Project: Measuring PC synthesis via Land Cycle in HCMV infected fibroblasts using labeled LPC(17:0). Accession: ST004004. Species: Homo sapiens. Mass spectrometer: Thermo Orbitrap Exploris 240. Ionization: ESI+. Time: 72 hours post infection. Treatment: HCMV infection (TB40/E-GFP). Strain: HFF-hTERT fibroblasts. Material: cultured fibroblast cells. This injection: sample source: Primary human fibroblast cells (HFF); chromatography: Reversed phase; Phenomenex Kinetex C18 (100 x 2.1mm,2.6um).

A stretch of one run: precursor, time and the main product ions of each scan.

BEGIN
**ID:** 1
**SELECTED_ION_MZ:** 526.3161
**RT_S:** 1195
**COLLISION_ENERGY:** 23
|mz|I(rel) (%)|
|---|---|
|441.2239|100|
|107.9669|17|
|327.2013|17|
|202.0893|14|
|228.9627|10|
|199.1484|7|
|162.1286|7|
END

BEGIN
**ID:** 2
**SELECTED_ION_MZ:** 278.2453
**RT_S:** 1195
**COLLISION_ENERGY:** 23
|mz|I(rel) (%)|
|---|---|
|278.2451|100|
|206.1606|14|
|85.8881|13|
|192.9897|13|
|155.0231|13|
|110.9864|12|
|104.9225|12|
|68.0085|12|
|51.0549|11|
END

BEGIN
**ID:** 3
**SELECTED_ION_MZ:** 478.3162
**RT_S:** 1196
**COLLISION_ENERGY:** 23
|mz|I(rel) (%)|
|---|---|
|202.0893|100|
|228.9614|67|
|112.8856|60|
|261.7952|59|
|184.0470|57|
|453.8450|55|
|314.9520|55|
|227.0004|55|
|230.2775|54|
|240.8498|53|
END

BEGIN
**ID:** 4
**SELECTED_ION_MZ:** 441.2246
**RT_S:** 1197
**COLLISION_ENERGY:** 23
|mz|I(rel) (%)|
|---|---|
|441.2244|100|
|441.2969|3|
END

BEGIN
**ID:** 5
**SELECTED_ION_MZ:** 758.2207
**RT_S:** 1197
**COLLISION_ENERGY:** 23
|mz|I(rel) (%)|
|---|---|
|299.0614|100|
|503.1075|62|
|429.0880|57|
|281.0511|46|
|355.0695|46|
|415.0357|45|
|359.0279|28|
|239.0954|22|
|341.0183|18|
|221.0848|18|
|149.0452|16|
|295.1034|11|
|167.0555|10|
|758.2196|9|
|202.0892|9|
|225.0432|7|
|299.0815|7|
|617.4447|5|
END

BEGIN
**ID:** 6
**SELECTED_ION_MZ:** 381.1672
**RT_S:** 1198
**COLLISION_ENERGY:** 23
|mz|I(rel) (%)|
|---|---|
|381.1673|100|
|381.2980|8|
|381.3535|3|
|380.3517|2|
END

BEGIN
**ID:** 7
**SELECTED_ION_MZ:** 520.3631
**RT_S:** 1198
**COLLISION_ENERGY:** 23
|mz|I(rel) (%)|
|---|---|
|228.9644|100|
|202.0894|85|
|371.0439|51|
|76.0970|45|
|151.8222|45|
|170.2131|42|
|82.0091|42|
|81.8747|38|
|111.0033|38|
END

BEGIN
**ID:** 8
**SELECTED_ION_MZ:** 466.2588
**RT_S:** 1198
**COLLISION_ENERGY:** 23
|mz|I(rel) (%)|
|---|---|
|202.0894|100|
|381.1667|83|
|83.9675|60|
END

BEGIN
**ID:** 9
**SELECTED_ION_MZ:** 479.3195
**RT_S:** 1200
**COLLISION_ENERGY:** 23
|mz|I(rel) (%)|
|---|---|
|202.0893|100|
|277.9584|61|
|358.1021|54|
|90.8771|54|
|200.7803|53|
|224.8641|48|
|258.0782|47|
|272.9467|47|
|279.9261|47|
END

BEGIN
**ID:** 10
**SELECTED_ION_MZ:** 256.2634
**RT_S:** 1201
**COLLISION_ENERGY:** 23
|mz|I(rel) (%)|
|---|---|
|256.2632|100|
|256.1862|1|
END

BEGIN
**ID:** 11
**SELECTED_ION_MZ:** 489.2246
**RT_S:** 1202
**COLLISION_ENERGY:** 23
|mz|I(rel) (%)|
|---|---|
|489.2242|100|
|433.2498|1|
|377.1864|1|
|202.0658|1|
|228.9685|1|
END

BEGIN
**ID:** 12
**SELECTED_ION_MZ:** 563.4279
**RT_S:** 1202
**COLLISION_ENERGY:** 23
|mz|I(rel) (%)|
|---|---|
|563.4274|100|
END

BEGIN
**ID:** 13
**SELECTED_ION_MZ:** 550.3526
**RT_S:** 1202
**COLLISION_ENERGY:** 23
|mz|I(rel) (%)|
|---|---|
|228.9670|100|
|184.9883|90|
|248.0629|88|
|292.7812|86|
|353.7581|85|
|85.8933|82|
|280.0104|82|
|333.3841|80|
END

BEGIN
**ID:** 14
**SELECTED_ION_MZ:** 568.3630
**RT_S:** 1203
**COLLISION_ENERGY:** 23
|mz|I(rel) (%)|
|---|---|
|483.2708|100|
|228.9658|38|
|201.2092|14|
|212.1394|12|
END

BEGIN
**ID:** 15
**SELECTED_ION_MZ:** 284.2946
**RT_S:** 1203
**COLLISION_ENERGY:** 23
|mz|I(rel) (%)|
|---|---|
|284.2944|100|
END

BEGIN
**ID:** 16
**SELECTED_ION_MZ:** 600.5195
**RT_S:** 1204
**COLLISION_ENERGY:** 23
|mz|I(rel) (%)|
|---|---|
|527.0673|100|
|133.0863|78|
|434.9456|74|
|377.0811|68|
|333.8497|64|
|415.2541|63|
|450.0210|62|
|94.9046|60|
|353.1123|59|
|113.0832|58|
|160.0069|55|
END

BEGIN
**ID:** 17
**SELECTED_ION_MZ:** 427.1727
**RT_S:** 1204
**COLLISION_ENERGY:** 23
|mz|I(rel) (%)|
|---|---|
|427.1724|100|
|81.0698|3|
|155.1431|2|
|57.0698|2|
|332.8588|1|
|237.9035|1|
END

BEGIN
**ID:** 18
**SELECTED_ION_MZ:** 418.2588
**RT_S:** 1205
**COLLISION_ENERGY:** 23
|mz|I(rel) (%)|
|---|---|
|202.0779|100|
|418.2580|31|
|402.0915|22|
|262.3285|21|
|228.9657|21|
|317.3282|20|
|192.8163|19|
|203.0815|18|
|140.1296|18|
|204.9217|18|
|64.9981|16|
END

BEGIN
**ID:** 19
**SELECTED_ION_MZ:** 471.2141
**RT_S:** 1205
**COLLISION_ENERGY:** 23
|mz|I(rel) (%)|
|---|---|
|471.2139|100|
|202.0781|8|
|219.1230|2|
|405.3221|2|
|237.1331|2|
|147.1118|2|
|343.7429|1|
|68.0160|1|
END

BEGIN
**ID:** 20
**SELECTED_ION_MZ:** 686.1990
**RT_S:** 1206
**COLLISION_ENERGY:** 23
|mz|I(rel) (%)|
|---|---|
|431.0867|100|
|429.0874|50|
|357.0688|40|
|430.0892|35|
|202.0782|35|
|361.0265|26|
|355.0700|24|
|359.0304|24|
|686.2041|16|
|356.0705|15|
|360.0307|12|
|239.0954|10|
|221.0844|9|
|225.0431|9|
|477.0002|9|
|425.1672|8|
|203.0813|7|
|107.9276|7|
END

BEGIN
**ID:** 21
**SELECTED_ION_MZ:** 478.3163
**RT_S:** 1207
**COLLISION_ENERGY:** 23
|mz|I(rel) (%)|
|---|---|
|202.0779|100|
|269.8206|19|
|94.0400|18|
|66.9438|18|
|99.8741|18|
|85.0374|18|
|145.0556|17|
|224.1432|17|
END

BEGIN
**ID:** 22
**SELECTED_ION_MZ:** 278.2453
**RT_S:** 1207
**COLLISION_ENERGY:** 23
|mz|I(rel) (%)|
|---|---|
|278.2455|100|
|202.0782|48|
|228.9644|16|
|118.9498|10|
|74.0865|10|
|149.0235|9|
|114.9222|9|
END

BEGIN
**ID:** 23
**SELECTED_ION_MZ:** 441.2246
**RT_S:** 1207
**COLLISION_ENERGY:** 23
|mz|I(rel) (%)|
|---|---|
|441.2244|100|
|441.2983|4|
END

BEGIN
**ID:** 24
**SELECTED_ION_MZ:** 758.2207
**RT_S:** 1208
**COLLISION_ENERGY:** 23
|mz|I(rel) (%)|
|---|---|
|299.0615|100|
|429.0886|74|
|503.1075|58|
|281.0507|57|
|415.0363|51|
|355.0702|51|
|359.0289|39|
|341.0171|25|
|221.0847|22|
|239.0951|18|
|149.0451|15|
|758.2183|14|
|228.9632|10|
|225.0432|10|
|295.1025|9|
|167.0555|8|
|369.1211|7|
|185.0599|6|
|222.1058|6|
|105.1269|5|
|552.1558|5|
|535.2714|5|
|608.9286|5|
|733.5490|5|
|225.8959|5|
|90.0417|5|
|105.9118|5|
|111.9793|5|
END

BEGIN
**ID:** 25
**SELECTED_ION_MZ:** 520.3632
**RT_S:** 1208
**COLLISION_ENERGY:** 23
|mz|I(rel) (%)|
|---|---|
|228.9678|100|
|76.1055|79|
|322.8601|68|
|99.9484|64|
END

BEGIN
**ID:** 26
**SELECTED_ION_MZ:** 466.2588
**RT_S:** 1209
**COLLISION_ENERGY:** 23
|mz|I(rel) (%)|
|---|---|
|228.9666|100|
|381.1669|96|
|58.0210|55|
|394.9507|55|
END

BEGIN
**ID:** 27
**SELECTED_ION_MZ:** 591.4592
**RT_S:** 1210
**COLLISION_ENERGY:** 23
|mz|I(rel) (%)|
|---|---|
|591.4585|100|
END

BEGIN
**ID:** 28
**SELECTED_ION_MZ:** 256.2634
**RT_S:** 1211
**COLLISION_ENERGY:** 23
|mz|I(rel) (%)|
|---|---|
|256.2632|100|
END

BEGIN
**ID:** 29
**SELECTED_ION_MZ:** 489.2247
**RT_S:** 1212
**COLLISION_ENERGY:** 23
|mz|I(rel) (%)|
|---|---|
|489.2244|100|
|433.2504|1|
|377.1881|1|
|418.9945|1|
END

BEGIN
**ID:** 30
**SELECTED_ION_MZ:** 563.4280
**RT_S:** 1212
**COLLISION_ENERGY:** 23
|mz|I(rel) (%)|
|---|---|
|563.4275|100|
END

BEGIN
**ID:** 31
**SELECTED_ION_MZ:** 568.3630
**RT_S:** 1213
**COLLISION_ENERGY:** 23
|mz|I(rel) (%)|
|---|---|
|483.2707|100|
|169.0033|15|
|205.0614|14|
|228.9751|13|
|368.3353|13|
|329.0639|12|
|101.0230|12|
|86.0068|11|
END

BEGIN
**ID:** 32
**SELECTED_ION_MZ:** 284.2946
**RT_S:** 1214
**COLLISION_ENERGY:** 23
|mz|I(rel) (%)|
|---|---|
|284.2945|100|
END

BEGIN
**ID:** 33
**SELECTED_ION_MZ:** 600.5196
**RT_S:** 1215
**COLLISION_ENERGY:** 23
|mz|I(rel) (%)|
|---|---|
|89.0600|100|
|133.0863|81|
|385.8782|78|
|447.1821|68|
|205.9628|62|
|261.8126|60|
|91.0212|58|
|74.8847|57|
|541.8029|57|
|561.0787|56|
|356.7016|56|
|495.4655|55|
|468.5453|55|
|126.9470|50|
END

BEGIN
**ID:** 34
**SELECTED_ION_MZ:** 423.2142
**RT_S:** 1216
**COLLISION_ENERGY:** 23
|mz|I(rel) (%)|
|---|---|
|423.2140|100|
|363.7896|2|
|89.0595|1|
|133.0857|1|
|381.7997|1|
|110.1191|1|
|411.0024|1|
|150.0389|1|
|102.0174|1|
|394.3732|1|
|91.9214|1|
END

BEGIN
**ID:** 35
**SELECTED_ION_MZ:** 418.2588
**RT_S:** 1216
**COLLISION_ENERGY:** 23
|mz|I(rel) (%)|
|---|---|
|418.2588|100|
|279.1275|67|
END

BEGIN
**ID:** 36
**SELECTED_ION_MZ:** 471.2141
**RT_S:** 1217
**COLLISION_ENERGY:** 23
|mz|I(rel) (%)|
|---|---|
|471.2143|100|
|228.9694|2|
|237.1334|2|
|222.2443|2|
|414.1259|2|
|197.8275|1|
|117.9222|1|
END

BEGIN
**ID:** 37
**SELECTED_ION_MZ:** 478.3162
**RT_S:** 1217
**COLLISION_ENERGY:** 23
|mz|I(rel) (%)|
|---|---|
|228.9677|100|
|92.9108|55|
|327.0515|54|
|398.1857|51|
|185.0665|50|
END

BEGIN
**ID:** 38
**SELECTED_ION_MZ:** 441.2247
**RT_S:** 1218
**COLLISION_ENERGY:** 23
|mz|I(rel) (%)|
|---|---|
|441.2245|100|
|441.1909|5|
|441.2979|4|
END

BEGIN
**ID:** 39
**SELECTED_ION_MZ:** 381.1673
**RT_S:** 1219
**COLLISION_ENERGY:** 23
|mz|I(rel) (%)|
|---|---|
|381.1670|100|
|228.9630|1|
END

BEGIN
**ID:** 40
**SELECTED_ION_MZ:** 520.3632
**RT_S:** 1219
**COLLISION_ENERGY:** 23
|mz|I(rel) (%)|
|---|---|
|90.9769|100|
|230.1315|81|
|390.4340|79|
|72.0284|77|
|222.1227|76|
|103.0870|72|
|173.9410|67|
|111.1108|60|
END
